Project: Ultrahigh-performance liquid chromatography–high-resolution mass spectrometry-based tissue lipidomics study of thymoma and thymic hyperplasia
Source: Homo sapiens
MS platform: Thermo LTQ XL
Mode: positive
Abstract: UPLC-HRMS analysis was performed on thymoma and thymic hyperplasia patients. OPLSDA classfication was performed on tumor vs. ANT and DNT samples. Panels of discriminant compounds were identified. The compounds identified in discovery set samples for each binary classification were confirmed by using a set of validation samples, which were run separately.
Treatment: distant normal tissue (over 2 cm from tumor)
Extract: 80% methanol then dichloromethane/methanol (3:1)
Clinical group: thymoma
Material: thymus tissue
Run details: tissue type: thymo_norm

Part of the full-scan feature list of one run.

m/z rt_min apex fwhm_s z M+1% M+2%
833.598 8.23 3.8e3 26 - - -
726.532 8.23 3.2e3 15 - - -
567.580 8.25 1.3e4 11 - - -
143.154 8.25 8.3e3 33 - - -
820.618 8.25 3.4e3 21 - - -
522.523 8.27 6.2e4 10 1 24 -
196.154 8.27 6.2e3 68 - - -
875.530 8.27 3.7e3 16 - - -
724.526 8.29 4.4e4 12 1 31 -
195.122 8.29 2.2e4 98 - - -
324.216 8.30 3.4e4 69 - - -
751.543 8.30 4.7e3 14 - - -
188.128 8.32 3.1e3 43 - - -
834.599 8.34 5.5e4 12 1 41 7
139.050 8.34 6.2e3 10 - - -
768.552 8.34 4.7e3 18 - - -
131.117 8.34 3.9e3 16 - - -
798.597 8.36 3.8e3 17 - - -
750.540 8.38 1.1e4 15 - - -
607.371 8.41 6.1e3 6 - - -
708.576 8.41 4.0e3 12 1 48 -
118.141 8.41 3.1e3 79 - - -
769.555 8.41 3.0e3 17 - - -
336.007 8.41 3.0e3 38 - - -
268.300 8.43 6.0e3 8 - - -
161.070 8.43 5.1e3 10 - - -
794.566 8.43 3.5e3 29 - - -
495.225 8.43 3.0e3 14 - - -
734.525 8.45 8.2e3 10 - - -
807.613 8.45 7.0e3 14 1 37 -
709.537 8.45 4.6e3 16 - - -
548.537 8.45 4.2e3 14 1 44 -
754.535 8.45 4.2e3 14 - - -
744.568 8.45 4.1e3 12 - - -
722.523 8.45 3.8e3 8 1 53 -
663.452 8.46 5.9e4 12 1 35 8
764.572 8.46 1.8e4 14 1 58 17
731.489 8.46 1.1e4 12 1 41 -
495.232 8.46 3.5e3 5 - - -
608.377 8.46 3.0e3 16 - - -
685.433 8.48 6.1e3 16 1 69 -
708.483 8.50 1.1e4 17 1 46 -
196.749 8.50 7.2e3 12 - - -
732.552 8.52 3.2e4 13 1 42 8
658.539 8.52 3.1e4 13 1 32 -
708.543 8.52 8.8e3 16 1 44 -
836.614 8.52 8.4e3 16 1 41 -
906.603 8.52 7.1e3 17 1 62 -
478.291 8.52 6.0e3 14 - - -
607.365 8.52 4.1e3 7 - - -
794.549 8.52 3.5e3 8 - - -
429.373 8.52 3.3e3 10 - - -
171.185 8.52 3.1e3 38 - - -
582.507 8.53 1.7e4 14 1 35 -
766.568 8.53 3.9e3 8 - - -
680.506 8.55 3.4e3 13 - - -
174.127 8.55 3.2e3 44 - - -
686.570 8.57 2.6e4 14 1 41 11
610.539 8.57 2.3e4 15 1 28 -
552.303 8.57 3.1e3 18 - - -
712.585 8.62 1.5e4 12 1 46 -
684.554 8.62 1.2e4 12 1 45 -
146.117 8.62 3.6e3 20 - - -
719.603 8.64 4.6e3 16 - - -
158.081 8.64 4.2e3 35 - - -
636.555 8.68 4.4e4 17 1 31 7
608.523 8.69 5.9e4 23 - - -
752.556 8.69 5.4e3 13 1 58 -
838.557 8.75 6.0e3 26 1 55 -
700.527 8.76 5.4e4 12 1 35 9
734.638 8.76 1.1e4 18 - - -
196.754 8.76 7.1e3 4 - - -
735.593 8.78 1.6e4 8 - - -
520.506 8.78 1.3e4 15 1 42 -
814.556 8.80 3.4e4 26 - - -
734.657 8.80 9.3e3 16 - - -
560.499 8.80 6.3e3 15 - - -
750.597 8.80 6.3e3 9 - - -
198.645 8.80 5.6e3 11 - - -
734.697 8.80 5.4e3 14 - - -
745.557 8.80 3.3e3 11 - - -
833.238 8.80 3.0e3 47 - - -
734.602 8.82 3.6e4 16 1 48 11
734.542 8.82 3.5e4 17 1 45 10
734.497 8.82 9.7e3 15 1 34 -
196.749 8.82 9.3e3 7 - - -
734.649 8.82 8.2e3 16 - - -
801.566 8.82 5.7e3 19 - - -
734.453 8.82 5.3e3 11 1 65 -
734.825 8.82 4.3e3 9 - - -
183.895 8.82 4.1e3 15 - - -
143.081 8.82 3.6e3 32 - - -
734.845 8.82 3.3e3 6 - - -
822.540 8.82 3.2e3 7 - - -
618.272 8.82 3.2e3 4 - - -
851.537 8.83 6.2e3 13 - - -
918.521 8.83 3.7e3 16 1 48 -
756.549 8.85 2.8e4 14 1 41 -
609.526 8.85 1.6e4 22 1 20 -
815.559 8.85 1.5e4 29 1 26 -
730.538 8.85 5.5e3 15 - - -
538.505 8.85 3.9e3 11 - - -
734.796 8.85 3.5e3 10 - - -
183.644 8.87 8.6e3 16 - - -
759.066 8.87 4.8e3 8 - - -
734.810 8.87 4.3e3 6 - - -
734.325 8.87 4.2e3 6 3 208 -
734.360 8.87 3.4e3 12 3 146 -
735.434 8.87 3.3e3 8 - - -
734.871 8.87 3.3e3 6 - - -
734.592 8.88 4.0e4 17 - - -
734.534 8.88 2.6e4 14 - - -
734.518 8.88 1.5e4 15 1 40 -
734.507 8.88 1.4e4 16 1 51 -
850.535 8.88 9.8e3 14 - - -
198.641 8.88 7.6e3 18 - - -
734.689 8.88 5.7e3 14 - - -
753.585 8.88 4.6e3 16 1 52 -
798.596 8.88 4.1e3 13 1 42 -
772.522 8.88 3.8e3 15 - - -
735.450 8.88 3.4e3 7 - - -
736.552 8.88 3.1e3 18 - - -
734.628 8.90 1.6e4 15 1 46 -
734.472 8.90 8.0e3 15 1 54 -
760.663 8.92 1.0e4 4 - - -
734.682 8.92 6.3e3 15 - - -
150.112 8.92 4.5e3 7 - - -
736.597 8.92 4.0e3 12 - - -
640.622 8.92 3.6e3 21 - - -
726.542 8.93 1.1e4 27 1 56 -
760.760 8.93 5.3e3 6 - - -
769.551 8.93 4.8e3 17 - - -
186.854 8.93 2.9e3 12 - - -
792.550 8.95 3.1e4 13 1 42 -
760.509 8.95 2.0e4 11 1 51 19
761.625 8.95 1.9e4 9 1 24 -
760.666 8.95 1.7e4 17 1 47 -
768.550 8.95 1.3e4 13 1 31 -
760.455 8.95 8.1e3 10 - - -
731.637 8.95 7.5e3 12 - - -
731.575 8.95 7.2e3 14 - - -
198.638 8.95 6.9e3 10 - - -
734.483 8.95 6.6e3 17 - - -
771.572 8.95 5.3e3 12 2 69 -
735.643 8.95 4.6e3 15 - - -
731.549 8.95 3.6e3 13 - - -
198.635 8.95 3.2e3 14 - - -
760.556 8.96 5.5e4 9 1 52 15
760.490 8.96 1.4e4 9 1 54 -
760.681 8.96 1.1e4 16 1 47 -
273.493 8.96 9.0e3 5 - - -
760.435 8.96 7.4e3 12 1 53 -
760.711 8.96 7.1e3 17 - - -
760.333 8.96 4.5e3 12 2 104 -
760.548 8.98 3.5e4 16 - - -
760.524 8.98 2.5e4 13 - - -
760.651 8.98 2.4e4 11 1 42 -
196.754 8.98 1.1e4 5 - - -
760.688 8.98 9.4e3 12 1 56 -
760.463 8.98 8.4e3 17 1 54 -
734.620 8.98 8.2e3 8 - - -
190.399 8.98 6.3e3 17 - - -
760.895 8.98 4.8e3 10 - - -
760.277 8.98 4.5e3 6 - - -
760.879 8.98 4.5e3 13 - - -
784.568 8.98 4.3e3 15 - - -
916.541 8.98 4.0e3 17 - - -
760.304 8.98 3.4e3 6 2 109 -
261.065 8.98 3.1e3 14 - - -
848.555 9.00 5.4e3 14 - - -
798.538 9.00 4.2e3 22 - - -
876.550 9.01 1.2e4 16 1 64 -
198.651 9.01 5.7e3 17 - - -
760.373 9.01 4.6e3 13 3 200 -
760.853 9.01 4.2e3 12 2 73 -
760.911 9.01 3.4e3 10 - - -
782.564 9.03 4.4e4 13 1 37 -
190.148 9.03 1.3e4 18 - - -
794.566 9.03 8.8e3 15 - - -
944.538 9.03 8.3e3 11 - - -
810.542 9.03 7.6e3 11 - - -
832.578 9.03 7.4e3 11 - - -
810.663 9.03 6.9e3 12 - - -
761.474 9.03 5.3e3 10 - - -
811.566 9.03 5.1e3 14 - - -
760.844 9.03 4.9e3 11 2 63 -
618.264 9.03 4.7e3 8 - - -
760.383 9.03 4.6e3 10 3 157 -
429.351 9.03 4.6e3 10 - - -
760.218 9.03 4.1e3 11 - - -
190.274 9.03 3.6e3 12 - - -
241.513 9.03 3.6e3 6 - - -
760.993 9.03 3.2e3 7 - - -
196.671 9.03 3.1e3 23 - - -
759.582 9.03 2.9e3 18 - - -
836.613 9.05 5.5e4 14 1 46 13
760.654 9.05 2.1e4 7 - - -
761.550 9.05 2.0e4 17 1 25 -
196.750 9.05 1.3e4 16 - - -
763.608 9.05 9.5e3 9 - - -
706.574 9.05 3.8e3 15 - - -
761.697 9.05 3.6e3 14 - - -
654.330 9.05 3.3e3 54 - - -
760.517 9.06 2.2e4 15 1 55 -
564.533 9.06 1.4e4 12 1 32 -
760.492 9.06 1.3e4 8 1 56 -
550.626 9.06 7.1e3 32 - - -
609.590 9.06 4.9e3 13 - - -
202.652 9.06 3.6e3 14 - - -
760.887 9.06 3.1e3 9 - - -
795.606 9.06 3.0e3 8 - - -
761.567 9.08 2.8e4 8 - - -
783.633 9.08 9.9e3 19 1 65 -
283.741 9.08 8.9e3 38 - - -
760.777 9.08 4.7e3 15 - - -
833.582 9.08 3.8e3 17 - - -
962.763 9.08 3.7e3 19 - - -
760.343 9.08 3.2e3 18 - - -
760.924 9.08 3.0e3 7 - - -
795.569 9.08 2.9e3 16 - - -
810.555 9.09 1.0e4 12 - - -
198.645 9.09 5.8e3 18 - - -
760.789 9.09 4.9e3 14 - - -
634.510 9.09 4.7e3 8 - - -
760.766 9.09 4.5e3 7 - - -
702.541 9.09 4.2e3 19 - - -
114.054 9.09 3.3e3 23 - - -
926.566 9.09 3.1e3 10 - - -
810.563 9.11 1.1e4 16 - - -
662.593 9.11 3.7e3 11 - - -
146.117 9.13 3.7e3 7 - - -
182.985 9.13 3.1e3 6 - - -
787.565 9.13 3.1e3 9 - - -
639.493 9.14 2.0e4 13 1 35 -
429.342 9.14 3.6e3 11 - - -
655.467 9.16 1.1e4 13 1 35 -
796.618 9.16 7.4e3 12 1 80 -
665.579 9.16 4.2e3 13 - - -
180.080 9.16 4.0e3 16 - - -
772.609 9.16 3.5e3 8 - - -
989.780 9.16 3.0e3 48 1 67 -
227.164 9.16 2.9e3 15 - - -
960.746 9.18 5.4e3 11 - - -
198.648 9.18 5.1e3 25 - - -
569.567 9.18 3.2e3 12 - - -
632.606 9.18 3.1e3 27 - - -
786.557 9.19 6.3e3 5 - - -
550.554 9.21 1.6e4 13 1 38 -
988.777 9.23 5.3e3 21 - - -
582.580 9.23 2.9e3 12 - - -
636.554 9.25 1.6e4 11 1 32 11
566.548 9.25 9.4e3 12 - - -
196.747 9.25 7.0e3 5 - - -
325.219 9.26 3.7e3 20 - - -
118.141 9.28 3.1e3 21 - - -
809.649 9.30 1.1e4 19 - - -
113.070 9.30 7.9e3 19 - - -
567.551 9.30 2.9e3 20 - - -
139.122 9.32 6.2e3 13 - - -
708.510 9.34 5.2e4 53 1 36 -
128.081 9.34 3.1e3 20 - - -
600.517 9.35 4.0e3 43 - - -
146.173 9.37 4.0e3 57 - - -
794.578 9.41 3.8e3 18 - - -
150.112 9.42 8.0e3 19 - - -
218.211 9.42 3.3e3 36 - - -
788.572 9.46 6.2e3 16 - - -
946.594 9.46 3.7e3 17 - - -
787.633 9.48 2.6e4 16 - - -
786.537 9.48 2.1e4 5 1 48 24
786.659 9.48 1.9e4 14 1 49 15
786.685 9.48 1.0e4 16 1 55 29
537.533 9.48 9.2e3 12 1 30 -
786.697 9.48 8.9e3 18 1 62 30
786.439 9.48 5.3e3 14 - - -
786.797 9.48 4.3e3 21 - - -
787.761 9.48 3.7e3 14 - - -
786.650 9.49 2.0e4 20 1 45 15
786.548 9.49 1.9e4 16 1 45 27
786.505 9.49 1.1e4 13 1 47 -
787.652 9.49 1.0e4 16 1 31 -
196.753 9.49 8.1e3 5 - - -
786.489 9.49 7.2e3 17 1 64 -
797.588 9.49 4.7e3 7 1 44 -
582.591 9.51 1.3e4 11 1 31 -
786.357 9.51 3.5e3 15 - - -
787.786 9.51 3.5e3 7 - - -
236.167 9.51 3.2e3 12 - - -
808.579 9.53 3.8e4 16 1 45 -
592.564 9.53 1.5e4 8 - - -
196.652 9.53 1.1e4 18 2 25 -
970.552 9.53 5.8e3 10 1 47 -
787.709 9.53 5.2e3 7 1 50 -
786.347 9.53 5.1e3 11 2 105 -
786.894 9.53 5.0e3 8 - - -
786.395 9.53 4.9e3 7 3 167 -
786.375 9.53 4.6e3 15 3 212 -
786.313 9.53 4.4e3 14 2 90 -
786.810 9.53 4.2e3 10 - - -
787.729 9.53 4.2e3 15 - - -
874.572 9.53 4.0e3 13 - - -
786.928 9.53 3.9e3 14 1 59 -
786.280 9.53 3.8e3 5 2 141 -
786.918 9.53 3.6e3 17 1 64 -
786.265 9.53 3.3e3 11 2 126 -
840.571 9.54 1.6e4 23 1 55 -
902.566 9.54 1.2e4 18 1 52 16
787.538 9.54 1.1e4 8 - - -
787.674 9.54 9.6e3 15 - - -
692.520 9.54 8.4e3 16 - - -
198.640 9.54 5.5e3 7 - - -
786.388 9.54 5.0e3 12 3 166 -
158.081 9.54 4.7e3 32 - - -
184.985 9.54 4.5e3 13 - - -
786.286 9.54 4.3e3 11 2 124 -
798.090 9.54 4.2e3 11 2 49 -
942.558 9.54 4.1e3 16 1 77 -
787.717 9.54 3.9e3 14 - - -
790.624 9.54 3.9e3 13 - - -
786.641 9.56 3.7e4 16 1 51 17
787.557 9.56 1.0e4 15 1 49 -
196.754 9.56 8.7e3 17 - - -
196.903 9.56 5.2e3 16 - - -
787.506 9.56 4.3e3 11 - - -
824.553 9.56 4.0e3 15 - - -
196.778 9.56 3.4e3 12 - - -
787.468 9.56 3.2e3 8 - - -
790.607 9.58 1.0e4 17 1 18 -
786.480 9.58 6.9e3 15 1 39 -
593.568 9.58 3.8e3 15 - - -
143.081 9.58 3.6e3 46 - - -
786.566 9.59 4.7e4 15 1 51 11
787.568 9.59 2.3e4 18 - - -
786.524 9.59 1.6e4 13 1 49 -
787.700 9.59 4.6e3 15 - - -
682.361 9.59 4.0e3 34 - - -
787.483 9.59 3.4e3 15 - - -
196.750 9.61 8.6e3 6 - - -
842.578 9.61 3.0e3 20 - - -
786.578 9.63 5.2e4 17 1 45 13
786.631 9.63 4.9e4 17 - - -
748.583 9.63 2.7e4 17 1 42 -
152.070 9.63 3.7e3 15 - - -
768.531 9.65 6.1e3 12 1 47 -
198.644 9.65 5.4e3 15 - - -
618.227 9.65 3.1e3 23 - - -
740.517 9.66 3.9e3 11 - - -
142.026 9.66 3.2e3 107 - - -
196.756 9.68 7.4e3 5 - - -
768.584 9.68 6.7e3 12 - - -
663.451 9.68 3.3e3 27 - - -
794.565 9.70 2.5e4 15 1 45 11
658.538 9.70 1.3e4 11 1 42 -
884.520 9.70 5.2e3 7 1 38 -
906.256 9.70 4.7e3 82 - - -
833.238 9.70 3.3e3 42 - - -
686.569 9.71 1.5e4 12 1 50 -
791.535 9.71 5.4e3 9 - - -
644.595 9.71 4.2e3 11 1 55 -
660.554 9.73 2.7e4 11 1 41 -
688.585 9.73 2.7e4 12 1 50 14
750.599 9.73 1.7e4 15 1 35 14
540.533 9.73 1.1e4 12 1 30 -
198.650 9.73 6.4e3 3 - - -
123.091 9.73 5.7e3 19 - - -
728.602 9.73 3.3e3 11 - - -
685.557 9.73 3.1e3 18 - - -
585.591 9.73 2.9e3 11 - - -
832.236 9.75 4.4e3 18 - - -
768.593 9.75 3.9e3 15 - - -
790.531 9.77 9.2e3 15 - - -
416.372 9.77 3.4e3 75 - - -
103.122 9.78 3.8e4 48 - - -
758.604 9.78 7.0e3 16 1 43 -
794.582 9.78 5.2e3 17 - - -
178.037 9.78 3.0e3 22 - - -
712.585 9.80 7.9e3 14 1 55 -
134.986 9.80 4.5e3 7 - - -
796.618 9.82 1.0e4 16 1 52 -
684.553 9.82 6.3e3 16 - - -
596.522 9.82 3.3e3 14 - - -
882.603 9.82 3.0e3 21 - - -
624.554 9.84 3.5e3 17 1 38 -
116.081 9.85 6.9e3 39 - - -
784.581 9.85 4.1e3 13 1 63 -
777.617 9.89 7.7e3 18 - - -
196.749 9.91 5.9e3 5 - - -
733.620 9.95 4.3e4 16 1 36 11
776.614 9.95 1.8e4 15 - - -
117.138 9.96 6.1e4 36 - - -
138.091 9.96 3.2e3 10 - - -
640.621 9.98 1.1e4 13 1 36 -
151.096 10.00 1.1e4 33 - - -
116.106 10.02 9.8e3 87 - - -
718.572 10.04 2.1e4 16 1 44 16
522.595 10.04 1.8e4 16 1 30 -
650.569 10.04 3.5e3 18 1 53 -
196.752 10.07 5.9e3 8 - - -
907.258 10.07 4.3e3 39 - - -
161.071 10.09 3.0e3 55 - - -
